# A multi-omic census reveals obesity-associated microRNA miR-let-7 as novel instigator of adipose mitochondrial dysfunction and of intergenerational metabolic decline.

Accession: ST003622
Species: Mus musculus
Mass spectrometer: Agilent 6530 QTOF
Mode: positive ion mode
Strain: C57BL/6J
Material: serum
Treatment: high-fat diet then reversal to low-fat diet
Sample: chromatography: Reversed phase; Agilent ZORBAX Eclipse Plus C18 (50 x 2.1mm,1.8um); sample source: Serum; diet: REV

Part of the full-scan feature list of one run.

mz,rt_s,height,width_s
405.295,567,8.4e2,6
306.894,568,1.2e3,5
147.078,569,9.2e2,12
426.314,569,6.8e2,3
124.087,569,6.8e2,12
228.267,569,1.7e3,3
521.244,570,1.1e3,3
238.909,570,8.0e2,4
998.703,570,7.4e2,3
280.151,570,1.2e3,7
217.106,570,1.7e3,15
64.081,570,1.0e3,54
114.955,570,9.8e2,5
147.951,571,1.8e3,7
190.978,571,1.3e3,5
521.238,571,1.1e3,7
211.948,571,1.0e3,7
92.505,571,2.5e3,9
239.149,571,6.8e2,4
126.961,572,1.4e3,6
140.068,572,7.7e2,11
127.973,572,7.3e2,2
136.056,572,6.9e2,2
447.335,572,6.9e2,2
100.959,572,2.9e3,7
91.008,572,2.8e3,10
138.978,572,1.0e3,8
86.948,572,8.5e2,8
224.991,572,7.0e2,12
111.020,572,3.2e3,9
124.964,572,3.1e3,8
92.007,572,2.1e3,4
70.992,572,1.8e3,8
85.942,572,1.7e3,8
112.017,572,1.7e3,6
346.128,572,1.1e3,5
87.937,572,7.7e2,6
102.962,572,7.2e2,5
145.079,573,1.8e3,4
60.045,573,1.8e3,13
